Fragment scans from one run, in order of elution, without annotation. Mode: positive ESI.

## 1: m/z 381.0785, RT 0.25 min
84.0487 -- 44, 97.0301 -- 46, 216.1230 -- 25, 245.0714 -- 27, 381.0792 -- 1000

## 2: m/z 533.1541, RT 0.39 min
97.0290 -- 29, 158.9952 -- 22, 161.0271 -- 22, 170.0348 -- 49, 182.0333 -- 193, 191.0380 -- 450, 200.0429 -- 307, 209.0479 -- 41, 231.0196 -- 26, 237.0238 -- 23, 242.0506 -- 34, 251.0582 -- 40, 261.0273 -- 73, 263.0597 -- 262, 272.0639 -- 549, 279.0377 -- 94, 281.0695 -- 246, 302.0767 -- 27, 321.0515 -- 160, 322.0516 -- 25, 332.0810 -- 27, 344.0846 -- 127, 353.0912 -- 474, 362.0953 -- 1000, 363.0586 -- 65, 363.0976 -- 83, 381.0703 -- 60, 423.0838 -- 23

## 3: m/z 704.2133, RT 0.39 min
145.0498 -- 45, 163.0597 -- 153, 272.0652 -- 23, 325.1131 -- 60, 353.0917 -- 49, 362.0963 -- 292, 363.0992 -- 23, 365.1050 -- 1000, 366.1097 -- 65

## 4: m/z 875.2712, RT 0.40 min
353.0935 -- 32, 362.0964 -- 1000, 363.0979 -- 86, 533.1531 -- 104, 533.6556 -- 50

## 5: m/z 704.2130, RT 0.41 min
145.0493 -- 42, 163.0601 -- 160, 272.0651 -- 34, 325.1126 -- 52, 353.0909 -- 53, 362.0962 -- 318, 363.0992 -- 29, 365.1053 -- 1000, 366.1093 -- 57

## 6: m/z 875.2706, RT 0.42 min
353.0923 -- 51, 362.0961 -- 1000, 363.0990 -- 102, 364.0952 -- 20, 533.1562 -- 104, 533.6544 -- 51, 534.1596 -- 30

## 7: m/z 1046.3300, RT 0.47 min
163.0579 -- 44, 325.1110 -- 82, 343.1246 -- 68, 360.1519 -- 23, 362.0961 -- 1000, 363.0984 -- 73, 364.0960 -- 21, 365.1035 -- 163, 533.1541 -- 459, 533.6594 -- 192, 534.1546 -- 57

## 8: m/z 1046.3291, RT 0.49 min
163.0608 -- 44, 325.1137 -- 46, 343.1237 -- 35, 362.0962 -- 1000, 363.0997 -- 70, 365.1071 -- 140, 533.1534 -- 317, 533.6543 -- 169, 534.1581 -- 48

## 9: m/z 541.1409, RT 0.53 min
85.0305 -- 60, 97.0313 -- 112, 127.0406 -- 85, 145.0504 -- 66, 163.0584 -- 84, 198.9691 -- 76, 210.9715 -- 62, 216.9731 -- 70, 228.9772 -- 80, 252.9981 -- 84, 277.0008 -- 1000, 278.0031 -- 174, 288.9937 -- 101, 294.0173 -- 78, 295.0103 -- 141, 307.0085 -- 80, 312.9969 -- 70, 337.0212 -- 162, 352.0721 -- 108, 361.0725 -- 83, 363.0969 -- 63, 365.0981 -- 181, 369.0892 -- 71, 371.1010 -- 88, 379.0271 -- 229, 397.0427 -- 353, 399.0497 -- 78, 456.0526 -- 56

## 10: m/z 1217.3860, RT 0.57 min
163.0603 -- 45, 325.1122 -- 40, 343.1204 -- 112, 360.1440 -- 58, 362.0978 -- 1000, 363.0960 -- 70, 364.0900 -- 51, 365.1048 -- 117, 366.1077 -- 39, 366.1351 -- 36, 435.1302 -- 30, 435.1860 -- 22, 533.1528 -- 845, 533.6560 -- 449, 534.1547 -- 128, 536.1509 -- 27, 704.2083 -- 74, 704.7209 -- 86, 705.2020 -- 38, 707.2233 -- 53, 709.2070 -- 25, 876.2981 -- 46, 877.3062 -- 21

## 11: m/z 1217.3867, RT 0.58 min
163.0586 -- 55, 325.1094 -- 34, 343.1267 -- 87, 360.1546 -- 68, 362.0978 -- 1000, 363.0995 -- 122, 365.1053 -- 90, 366.1353 -- 45, 533.1555 -- 631, 533.6576 -- 180, 534.1547 -- 211, 535.1652 -- 36, 704.2063 -- 87, 704.7165 -- 57, 707.2170 -- 23, 875.2177 -- 21, 877.2867 -- 36

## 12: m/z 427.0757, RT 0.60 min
128.9834 -- 50, 145.0469 -- 58, 158.9893 -- 65, 167.9776 -- 50, 170.9973 -- 213, 177.0092 -- 68, 185.0082 -- 167, 189.0042 -- 205, 191.0438 -- 64, 194.9977 -- 106, 195.0147 -- 122, 201.0100 -- 68, 203.0316 -- 72, 207.0174 -- 79, 213.0053 -- 79, 218.9534 -- 43, 219.0167 -- 105, 236.0274 -- 48, 237.0258 -- 175, 244.0411 -- 43, 261.0298 -- 494, 262.0289 -- 48, 278.0961 -- 53, 279.0398 -- 1000, 281.0256 -- 45, 297.0545 -- 46, 321.0456 -- 155, 393.1909 -- 45

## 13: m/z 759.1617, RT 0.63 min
153.0098 -- 76, 167.0266 -- 61, 261.0267 -- 306, 275.0411 -- 54, 279.0416 -- 405, 280.0507 -- 67, 281.0380 -- 53, 321.0477 -- 618, 360.9862 -- 54, 365.1299 -- 66, 366.1371 -- 62, 381.0729 -- 58, 417.0496 -- 407, 417.1658 -- 56, 421.0378 -- 47, 435.0582 -- 444, 437.0576 -- 117, 441.0940 -- 62, 448.0127 -- 58, 483.1008 -- 1000, 484.1199 -- 100, 511.1575 -- 88, 543.1312 -- 108, 567.7200 -- 93, 579.0972 -- 58, 603.1450 -- 319, 604.1420 -- 53, 753.1076 -- 51

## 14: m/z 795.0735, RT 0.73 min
174.0530 -- 60, 175.0488 -- 58, 240.0511 -- 41, 245.0557 -- 55, 321.0536 -- 72, 325.9807 -- 44, 362.9704 -- 46, 365.1114 -- 143, 374.0696 -- 43, 397.0015 -- 48, 409.7121 -- 59, 416.0073 -- 38, 429.5202 -- 53, 483.0972 -- 43, 487.9657 -- 59, 505.4540 -- 38, 551.3752 -- 56, 564.1296 -- 43, 570.4208 -- 40, 580.4899 -- 41, 613.0974 -- 49, 643.9314 -- 54, 644.0135 -- 1000, 645.0082 -- 223

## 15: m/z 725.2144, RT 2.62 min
134.0578 -- 65, 149.0621 -- 56, 292.9716 -- 63, 301.0720 -- 370, 302.0797 -- 104, 303.1514 -- 47, 319.0876 -- 56, 321.2353 -- 56, 346.0422 -- 47, 380.9807 -- 50, 389.0717 -- 44, 428.7913 -- 50, 444.8968 -- 54, 447.1275 -- 1000, 448.1492 -- 104, 449.1229 -- 70, 450.4975 -- 44, 502.9910 -- 46, 531.2930 -- 50, 548.0087 -- 60, 566.9306 -- 44, 578.9550 -- 63, 590.9999 -- 53, 622.0419 -- 49, 629.1823 -- 49, 638.1602 -- 46, 685.4227 -- 47, 713.9761 -- 43

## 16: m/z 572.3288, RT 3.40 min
110.0711 -- 228, 157.1308 -- 134, 183.1494 -- 1000, 184.1490 -- 219, 205.1184 -- 218, 211.1439 -- 936, 252.1066 -- 320, 282.1794 -- 377, 288.1409 -- 117, 308.1869 -- 431, 308.6832 -- 259, 316.1831 -- 116, 351.2025 -- 168, 365.2033 -- 787, 365.7037 -- 322, 366.2081 -- 159, 377.2275 -- 176, 379.1730 -- 295, 399.7332 -- 139, 405.2203 -- 146, 413.7295 -- 317, 414.2383 -- 221, 415.2546 -- 182, 448.2285 -- 289, 456.2711 -- 243, 519.2681 -- 149, 520.2608 -- 156, 545.2899 -- 148

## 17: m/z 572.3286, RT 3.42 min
110.0729 -- 240, 141.1004 -- 78, 183.1484 -- 1000, 184.1562 -- 124, 205.1164 -- 129, 207.0876 -- 72, 211.1449 -- 581, 252.1055 -- 211, 263.0746 -- 81, 268.1688 -- 81, 282.1817 -- 281, 298.1769 -- 105, 308.1842 -- 170, 325.1842 -- 73, 334.1830 -- 123, 365.2073 -- 356, 365.7083 -- 152, 379.1709 -- 130, 379.2370 -- 148, 405.2189 -- 82, 413.7315 -- 236, 414.2249 -- 72, 448.2257 -- 236, 449.2303 -- 74, 456.7785 -- 71, 478.3037 -- 203, 519.2690 -- 113, 545.2825 -- 83

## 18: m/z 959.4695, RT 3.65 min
86.1109 -- 35, 171.1112 -- 33, 183.1465 -- 153, 184.1542 -- 38, 189.1219 -- 110, 211.1428 -- 179, 217.0840 -- 30, 286.1770 -- 1000, 286.2297 -- 34, 287.1822 -- 143, 288.1784 -- 44, 385.2408 -- 94, 516.2545 -- 30, 618.8838 -- 30, 680.8130 -- 39, 683.3879 -- 31, 716.8101 -- 33, 748.0179 -- 42, 759.0345 -- 31, 830.4349 -- 36, 848.0704 -- 31, 858.3998 -- 60, 858.8931 -- 49, 859.1445 -- 49, 859.3962 -- 32, 887.6564 -- 31, 888.3487 -- 36, 888.9111 -- 35

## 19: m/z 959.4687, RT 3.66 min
120.9863 -- 49, 143.1218 -- 50, 161.0139 -- 47, 171.0741 -- 50, 183.1471 -- 139, 189.1218 -- 72, 197.1281 -- 48, 211.1443 -- 307, 286.1756 -- 1000, 287.1833 -- 136, 363.8507 -- 45, 454.8580 -- 57, 475.2455 -- 47, 494.2244 -- 47, 543.3731 -- 50, 582.8045 -- 46, 641.8188 -- 47, 666.4810 -- 65, 737.8829 -- 63, 764.9902 -- 46, 846.0130 -- 46, 847.1386 -- 49, 853.7122 -- 49, 858.4010 -- 115, 858.9153 -- 116, 859.9039 -- 46, 893.4146 -- 48, 926.4839 -- 48

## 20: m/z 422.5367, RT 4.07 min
130.9953 -- 214, 149.0132 -- 524, 164.0682 -- 235, 167.0231 -- 1000, 171.0809 -- 208, 190.9761 -- 189, 219.0668 -- 229, 243.9276 -- 227, 252.9269 -- 185, 262.8921 -- 177, 266.9641 -- 198, 271.9926 -- 250, 273.1365 -- 202, 276.9570 -- 200, 286.9210 -- 247, 287.9706 -- 235, 289.9676 -- 177, 290.9757 -- 241, 293.9408 -- 212, 294.9460 -- 177, 309.0973 -- 185, 309.9211 -- 183, 331.1789 -- 177, 346.9250 -- 279, 350.9065 -- 177, 364.0147 -- 187, 381.0807 -- 208, 393.9760 -- 254

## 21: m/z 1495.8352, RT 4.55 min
211.1433 -- 172, 263.1744 -- 231, 265.1927 -- 154, 291.1747 -- 497, 292.1671 -- 167, 293.1854 -- 590, 294.1844 -- 139, 303.1718 -- 164, 321.1829 -- 1000, 322.1779 -- 149, 339.1922 -- 150, 354.1843 -- 140, 388.2233 -- 162, 400.2267 -- 132, 418.2335 -- 148, 453.2471 -- 189, 501.3034 -- 288, 519.2563 -- 138, 531.3169 -- 485, 532.3178 -- 147, 552.3124 -- 168, 1434.0375 -- 179, 1434.2931 -- 162, 1441.3113 -- 268, 1441.5636 -- 302, 1441.7963 -- 298, 1442.0591 -- 132, 1486.5532 -- 143

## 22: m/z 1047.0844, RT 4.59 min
169.1353 -- 254, 183.1541 -- 178, 197.1313 -- 334, 235.1441 -- 1000, 236.1465 -- 206, 263.1387 -- 708, 280.1633 -- 259, 298.1767 -- 177, 315.1997 -- 188, 325.1823 -- 234, 386.2265 -- 186, 396.2241 -- 258, 408.2283 -- 258, 426.2328 -- 319, 456.2774 -- 167, 459.2550 -- 236, 572.3256 -- 328, 572.8275 -- 286, 577.3117 -- 172, 658.3566 -- 330, 666.3578 -- 183, 684.8834 -- 168, 685.3865 -- 248, 729.3923 -- 196, 771.4483 -- 398, 772.4405 -- 230, 784.9330 -- 165, 862.4692 -- 368

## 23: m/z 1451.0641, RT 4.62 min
164.1052 -- 231, 182.1163 -- 68, 183.1492 -- 89, 200.1245 -- 62, 252.1078 -- 96, 277.1891 -- 797, 278.1934 -- 249, 305.1860 -- 1000, 306.1851 -- 244, 310.2138 -- 76, 313.2093 -- 122, 354.1772 -- 157, 402.2375 -- 124, 433.2847 -- 77, 453.2475 -- 63, 515.3223 -- 511, 516.3246 -- 161, 552.3085 -- 149, 862.4733 -- 78, 1436.8070 -- 94, 1437.0598 -- 223, 1437.3069 -- 559, 1437.5590 -- 565, 1437.7994 -- 500, 1438.0582 -- 366, 1438.3224 -- 203, 1438.5560 -- 171, 1438.8182 -- 68

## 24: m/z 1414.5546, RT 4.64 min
183.1490 -- 1000, 185.1629 -- 650, 211.1440 -- 580, 213.1578 -- 645, 226.1206 -- 228, 310.2095 -- 821, 311.2146 -- 327, 324.2289 -- 156, 354.1794 -- 326, 395.2995 -- 315, 423.2923 -- 343, 424.3022 -- 255, 426.2325 -- 131, 453.2485 -- 479, 552.3124 -- 476, 663.3848 -- 179, 666.3503 -- 148, 787.4544 -- 125, 862.4770 -- 272, 863.4590 -- 125, 893.5179 -- 133, 1143.6422 -- 208, 1361.0114 -- 146, 1361.2639 -- 330, 1361.5039 -- 201, 1361.7517 -- 233, 1362.0122 -- 157, 1414.5531 -- 541

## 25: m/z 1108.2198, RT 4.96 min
183.1501 -- 275, 198.1173 -- 104, 211.1445 -- 202, 226.1205 -- 373, 227.1186 -- 66, 248.1199 -- 68, 251.1501 -- 68, 260.1051 -- 68, 316.8567 -- 69, 323.1745 -- 68, 345.1755 -- 1000, 346.1802 -- 95, 356.1941 -- 72, 436.2536 -- 291, 437.2596 -- 114, 462.9969 -- 67, 487.2755 -- 83, 570.3133 -- 109, 606.3300 -- 64, 780.4350 -- 216, 842.4803 -- 80, 888.5022 -- 84, 893.5035 -- 72, 901.4855 -- 69, 995.2590 -- 82, 1063.0828 -- 75, 1069.5886 -- 67, 1096.4396 -- 70

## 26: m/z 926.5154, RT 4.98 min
110.0725 -- 148, 168.0706 -- 112, 183.1506 -- 253, 184.1470 -- 132, 197.1272 -- 148, 198.1199 -- 107, 211.1438 -- 214, 226.1194 -- 1000, 226.1493 -- 110, 227.1266 -- 148, 233.1273 -- 107, 296.2319 -- 97, 308.1983 -- 116, 325.1827 -- 97, 325.2310 -- 103, 354.1742 -- 97, 369.2289 -- 95, 436.2466 -- 125, 448.2233 -- 103, 453.2482 -- 148, 470.2370 -- 195, 511.2937 -- 96, 571.3373 -- 117, 598.2975 -- 109, 723.4647 -- 120, 726.3879 -- 103, 811.4650 -- 113, 892.1844 -- 112

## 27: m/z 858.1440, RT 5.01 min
129.1021 -- 251, 169.1297 -- 211, 183.1093 -- 259, 183.1482 -- 299, 198.1261 -- 236, 211.1489 -- 392, 212.1056 -- 159, 226.1182 -- 1000, 226.1545 -- 320, 227.1188 -- 140, 228.1321 -- 135, 233.1299 -- 239, 282.1807 -- 158, 295.1753 -- 268, 309.1518 -- 263, 323.1733 -- 468, 325.1841 -- 175, 353.1847 -- 154, 355.1786 -- 158, 406.2145 -- 144, 408.2589 -- 187, 466.2534 -- 139, 505.8222 -- 177, 507.2257 -- 215, 511.2926 -- 197, 598.3112 -- 193, 624.3589 -- 251, 648.3730 -- 144

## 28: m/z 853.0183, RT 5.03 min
84.0472 -- 127, 110.0703 -- 125, 129.1002 -- 157, 169.1312 -- 222, 170.1382 -- 115, 181.0967 -- 165, 183.1501 -- 677, 197.1655 -- 175, 198.1293 -- 202, 209.0951 -- 154, 211.1452 -- 419, 226.1175 -- 1000, 226.1565 -- 137, 245.1282 -- 188, 268.1613 -- 135, 309.1591 -- 114, 322.1780 -- 111, 323.1708 -- 146, 340.1775 -- 267, 354.1819 -- 141, 436.2544 -- 184, 437.2571 -- 139, 453.2562 -- 111, 507.2275 -- 148, 618.3423 -- 121, 729.4304 -- 118, 731.4372 -- 120, 812.4462 -- 119

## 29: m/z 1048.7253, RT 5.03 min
86.0983 -- 161, 110.0718 -- 280, 115.0880 -- 247, 183.1474 -- 613, 197.1275 -- 246, 198.1221 -- 169, 204.0885 -- 160, 211.1450 -- 399, 212.1449 -- 187, 226.1182 -- 1000, 245.1247 -- 154, 268.1664 -- 171, 323.1727 -- 362, 339.1977 -- 240, 354.1710 -- 387, 397.2250 -- 157, 410.2365 -- 224, 436.2489 -- 351, 452.2964 -- 244, 507.2241 -- 212, 624.3682 -- 308, 663.4139 -- 215, 719.3867 -- 165, 721.4185 -- 182, 768.6627 -- 155, 862.4637 -- 163, 863.4733 -- 148, 890.0057 -- 194

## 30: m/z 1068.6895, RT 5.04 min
110.0719 -- 240, 115.0862 -- 261, 183.1504 -- 453, 198.1248 -- 166, 211.1430 -- 356, 226.1177 -- 1000, 226.1523 -- 124, 227.1253 -- 133, 240.0972 -- 134, 257.1216 -- 180, 298.1763 -- 166, 309.1597 -- 139, 323.1737 -- 229, 327.1666 -- 310, 421.2769 -- 126, 436.2566 -- 561, 437.2592 -- 182, 448.2283 -- 147, 511.2922 -- 193, 566.3187 -- 146, 572.3320 -- 128, 598.3093 -- 134, 624.3817 -- 188, 697.3824 -- 124, 862.4791 -- 149, 984.0702 -- 139, 1059.6146 -- 138, 1060.6179 -- 124

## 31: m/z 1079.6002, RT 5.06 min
101.0704 -- 163, 110.0718 -- 326, 115.0877 -- 140, 129.0995 -- 124, 136.0717 -- 121, 169.1331 -- 236, 183.1488 -- 356, 198.1225 -- 300, 211.1421 -- 529, 217.1341 -- 152, 226.1181 -- 1000, 226.1562 -- 185, 257.1263 -- 145, 282.1779 -- 153, 323.1682 -- 422, 327.1691 -- 207, 354.1794 -- 241, 408.2259 -- 134, 426.2305 -- 186, 436.2577 -- 346, 470.2410 -- 197, 507.2516 -- 129, 511.2818 -- 158, 598.2986 -- 166, 624.3723 -- 245, 663.4191 -- 160, 887.4829 -- 148, 1059.6145 -- 144

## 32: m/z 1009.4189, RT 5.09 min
110.0727 -- 117, 115.0863 -- 125, 183.1493 -- 514, 197.1277 -- 91, 198.1243 -- 173, 211.1445 -- 279, 217.1337 -- 96, 226.1169 -- 1000, 227.1211 -- 99, 257.1279 -- 110, 260.1109 -- 97, 266.1239 -- 90, 318.1407 -- 104, 323.1711 -- 232, 325.1878 -- 114, 327.1657 -- 91, 339.2007 -- 159, 340.1624 -- 149, 341.1797 -- 188, 354.1739 -- 157, 367.2370 -- 95, 425.2588 -- 92, 436.2548 -- 233, 470.2404 -- 129, 511.2892 -- 142, 598.3001 -- 97, 606.3581 -- 95, 624.3779 -- 185

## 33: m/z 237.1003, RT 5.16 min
96.9956 -- 37, 106.9798 -- 46, 116.9864 -- 43, 131.0070 -- 49, 133.0939 -- 41, 153.0192 -- 51, 163.0350 -- 39, 183.0713 -- 117, 196.0925 -- 48, 201.0815 -- 105, 207.0188 -- 47, 215.0199 -- 57, 219.0905 -- 180, 237.1009 -- 1000

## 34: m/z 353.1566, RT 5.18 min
124.9898 -- 61, 176.9956 -- 92, 186.9156 -- 58, 187.1053 -- 62, 197.0066 -- 57, 205.0889 -- 78, 224.1568 -- 63, 237.0981 -- 126, 240.9944 -- 89, 243.7742 -- 57, 244.9385 -- 55, 281.0848 -- 65, 294.0207 -- 53, 299.1444 -- 78, 337.0941 -- 59, 337.2044 -- 140, 353.1602 -- 1000

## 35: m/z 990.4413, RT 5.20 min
110.0831 -- 197, 169.1308 -- 296, 183.1488 -- 534, 197.1298 -- 171, 198.1224 -- 375, 211.1444 -- 482, 226.1170 -- 1000, 227.1215 -- 249, 245.1260 -- 253, 282.1782 -- 162, 309.1544 -- 166, 323.1678 -- 347, 339.2034 -- 226, 340.1649 -- 172, 354.1725 -- 359, 365.2099 -- 251, 410.2349 -- 197, 436.2580 -- 283, 440.2425 -- 263, 453.2426 -- 233, 511.2892 -- 359, 598.3093 -- 162, 624.3709 -- 385, 631.3743 -- 234, 640.3685 -- 222, 660.8716 -- 165, 753.4524 -- 203, 812.4456 -- 220

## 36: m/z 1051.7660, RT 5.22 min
101.0730 -- 103, 115.0880 -- 190, 155.1194 -- 97, 169.1337 -- 156, 183.1483 -- 341, 197.1258 -- 87, 198.1247 -- 176, 203.1180 -- 101, 211.1446 -- 459, 226.1177 -- 1000, 231.1140 -- 102, 252.1118 -- 101, 280.1660 -- 91, 309.1557 -- 121, 323.1682 -- 317, 327.1624 -- 173, 354.1792 -- 95, 367.2328 -- 105, 436.2583 -- 200, 437.2488 -- 116, 438.2990 -- 100, 470.2705 -- 120, 473.7709 -- 93, 507.2270 -- 127, 511.2837 -- 164, 598.3209 -- 88, 624.3696 -- 168, 873.2452 -- 87

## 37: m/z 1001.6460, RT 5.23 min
86.0990 -- 169, 110.0701 -- 395, 115.0867 -- 227, 183.1526 -- 477, 185.0915 -- 164, 211.1450 -- 513, 212.1363 -- 191, 226.1149 -- 1000, 226.1569 -- 183, 227.1164 -- 172, 245.1302 -- 207, 252.1028 -- 223, 268.1299 -- 261, 298.1811 -- 180, 311.2002 -- 203, 323.1683 -- 318, 327.1678 -- 162, 353.1794 -- 178, 354.1760 -- 187, 426.2354 -- 167, 436.2591 -- 194, 565.3134 -- 219, 624.3682 -- 252, 697.3642 -- 169, 729.4066 -- 168, 890.5266 -- 195, 936.5407 -- 164, 946.5371 -- 225

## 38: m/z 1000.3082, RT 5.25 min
110.0735 -- 141, 169.1356 -- 204, 183.1469 -- 369, 197.1259 -- 163, 198.1248 -- 258, 211.1420 -- 341, 226.1175 -- 1000, 227.1200 -- 177, 243.1426 -- 200, 257.1227 -- 218, 268.1277 -- 267, 280.1660 -- 164, 286.1400 -- 309, 323.1753 -- 233, 354.1762 -- 340, 365.1984 -- 137, 381.2153 -- 185, 399.2207 -- 144, 436.2571 -- 394, 453.2593 -- 135, 487.2691 -- 151, 511.2875 -- 138, 598.3007 -- 153, 604.8309 -- 149, 663.4163 -- 169, 697.3635 -- 164, 873.5519 -- 156, 959.5429 -- 172

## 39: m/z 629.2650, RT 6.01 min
90.9761 -- 78, 134.0599 -- 59, 153.0249 -- 85, 187.9932 -- 54, 191.1504 -- 60, 287.1028 -- 56, 299.8315 -- 58, 317.1954 -- 57, 329.0399 -- 67, 382.0137 -- 71, 441.1677 -- 68, 461.9848 -- 59, 462.8381 -- 61, 544.5970 -- 55, 549.0221 -- 69, 563.1604 -- 76, 565.2458 -- 64, 565.2706 -- 87, 566.2393 -- 87, 566.3054 -- 68, 567.2570 -- 82, 581.2556 -- 159, 582.2690 -- 114, 583.2606 -- 1000, 584.2601 -- 309, 585.2691 -- 167, 593.2477 -- 55, 606.9800 -- 56

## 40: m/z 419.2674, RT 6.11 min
211.0997 -- 126, 229.1106 -- 171, 230.1135 -- 28, 247.1209 -- 574, 248.1237 -- 68, 265.1312 -- 1000, 266.1345 -- 91, 267.1348 -- 27, 283.1427 -- 149, 401.2602 -- 34, 419.2687 -- 36

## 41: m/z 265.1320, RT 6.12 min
84.9567 -- 13, 105.0707 -- 15, 119.0884 -- 16, 120.0786 -- 12, 131.0023 -- 23, 183.0750 -- 12, 193.0557 -- 12, 201.0346 -- 14, 211.1000 -- 208, 229.1094 -- 216, 230.1185 -- 58, 247.1199 -- 550, 247.2041 -- 18, 248.1201 -- 44, 249.1288 -- 27, 249.1572 -- 12, 265.1315 -- 1000

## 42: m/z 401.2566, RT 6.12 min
211.1006 -- 102, 229.1111 -- 216, 230.1078 -- 23, 231.1379 -- 21, 247.1215 -- 615, 248.1223 -- 64, 249.1541 -- 73, 265.1318 -- 1000, 266.1364 -- 120, 267.1367 -- 23, 283.1406 -- 96, 307.1519 -- 25, 325.1620 -- 32

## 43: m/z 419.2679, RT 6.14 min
211.1011 -- 123, 229.1099 -- 164, 230.1111 -- 26, 247.1207 -- 530, 248.1256 -- 61, 249.1265 -- 22, 265.1318 -- 1000, 266.1344 -- 146, 267.1340 -- 26, 283.1443 -- 110, 419.2677 -- 49

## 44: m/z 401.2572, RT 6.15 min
155.0381 -- 21, 165.0064 -- 26, 179.0251 -- 22, 182.0374 -- 21, 211.1013 -- 194, 212.1111 -- 21, 222.0689 -- 22, 229.0791 -- 21, 229.1134 -- 111, 230.1147 -- 28, 247.1214 -- 669, 248.1227 -- 94, 249.1521 -- 36, 250.1549 -- 27, 256.8898 -- 21, 265.1318 -- 1000, 266.1368 -- 83, 267.1336 -- 42, 280.0481 -- 31, 283.1417 -- 81, 284.1392 -- 31, 288.1521 -- 28, 293.1552 -- 28, 307.9887 -- 25, 309.1770 -- 54, 327.1794 -- 22, 367.2712 -- 40

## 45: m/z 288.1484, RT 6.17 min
113.9746 -- 65, 117.0018 -- 66, 127.0397 -- 40, 133.0664 -- 60, 145.0243 -- 39, 155.0402 -- 40, 161.0136 -- 42, 167.0172 -- 39, 167.1424 -- 52, 176.8341 -- 41, 177.0385 -- 43, 187.0031 -- 68, 211.0982 -- 221, 212.1139 -- 63, 213.1413 -- 47, 222.9306 -- 40, 227.0274 -- 54, 229.1097 -- 76, 233.0612 -- 69, 245.1044 -- 39, 247.1214 -- 522, 248.1285 -- 55, 263.0565 -- 65, 265.0998 -- 40, 265.1325 -- 1000, 266.1360 -- 172, 283.1400 -- 95, 286.2454 -- 40

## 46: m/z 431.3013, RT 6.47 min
112.0286 -- 240, 113.0264 -- 93, 131.0014 -- 363, 133.0078 -- 87, 149.0105 -- 225, 165.1327 -- 88, 167.0218 -- 559, 193.0434 -- 118, 203.1093 -- 433, 215.0417 -- 101, 223.0493 -- 637, 225.0586 -- 93, 227.0381 -- 76, 239.1293 -- 351, 257.1444 -- 274, 257.2100 -- 82, 275.1536 -- 1000, 276.1562 -- 214, 293.1629 -- 450, 294.1967 -- 399, 294.7074 -- 93, 313.1670 -- 145, 331.1772 -- 584, 332.1784 -- 76, 341.0894 -- 78, 349.1908 -- 852, 350.1950 -- 156, 367.2027 -- 134

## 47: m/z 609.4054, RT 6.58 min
184.1797 -- 53, 203.0744 -- 45, 223.0643 -- 53, 275.1473 -- 47, 294.1754 -- 52, 315.1926 -- 90, 317.1773 -- 258, 318.1796 -- 56, 329.1931 -- 46, 333.1784 -- 47, 334.1807 -- 61, 335.1872 -- 1000, 336.1917 -- 283, 336.8636 -- 54, 337.1026 -- 90, 337.1949 -- 51, 338.1054 -- 50, 341.2061 -- 84, 346.2075 -- 73, 351.1803 -- 79, 353.2012 -- 469, 354.2068 -- 191, 371.2105 -- 58, 428.3454 -- 49, 487.6891 -- 54, 487.7765 -- 61, 515.7133 -- 53, 515.7782 -- 51

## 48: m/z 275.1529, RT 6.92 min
95.0836 -- 18, 151.1179 -- 15, 165.0033 -- 13, 165.0484 -- 30, 165.1308 -- 15, 171.0652 -- 13, 177.1507 -- 17, 183.0668 -- 13, 189.0370 -- 14, 191.0048 -- 13, 212.1429 -- 17, 221.1017 -- 16, 232.1506 -- 15, 239.1305 -- 188, 240.1311 -- 15, 257.1401 -- 314, 257.2036 -- 12, 275.1519 -- 1000

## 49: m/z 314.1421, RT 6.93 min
105.0329 -- 104, 107.0863 -- 69, 112.9935 -- 45, 115.0955 -- 38, 116.9797 -- 38, 149.0600 -- 59, 150.9717 -- 48, 156.9927 -- 37, 205.0702 -- 56, 225.0581 -- 41, 233.0258 -- 40, 239.1296 -- 65, 245.1522 -- 69, 252.1018 -- 43, 255.1048 -- 47, 257.1400 -- 268, 270.0959 -- 57, 271.1035 -- 92, 275.1534 -- 1000, 275.2262 -- 40, 276.1558 -- 139, 289.1131 -- 39, 290.1341 -- 62, 291.1287 -- 57, 293.1624 -- 529, 294.1667 -- 76, 309.1363 -- 87, 311.1772 -- 101

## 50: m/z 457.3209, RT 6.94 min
239.1322 -- 157, 257.1421 -- 249, 258.1443 -- 27, 275.1527 -- 1000, 276.1564 -- 148, 277.1845 -- 39, 293.1629 -- 445, 294.1683 -- 39, 311.1736 -- 44

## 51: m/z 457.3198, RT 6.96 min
239.1319 -- 130, 240.1371 -- 21, 257.1432 -- 210, 258.1469 -- 36, 275.1525 -- 1000, 276.1552 -- 120, 277.1583 -- 23, 277.1849 -- 64, 293.1637 -- 465, 294.1681 -- 58, 311.1741 -- 57

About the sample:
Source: Homo sapiens
Acquired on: maXis
Material: breast milk
Clinical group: healthy
Extract: methanol-water (4:1)
Method: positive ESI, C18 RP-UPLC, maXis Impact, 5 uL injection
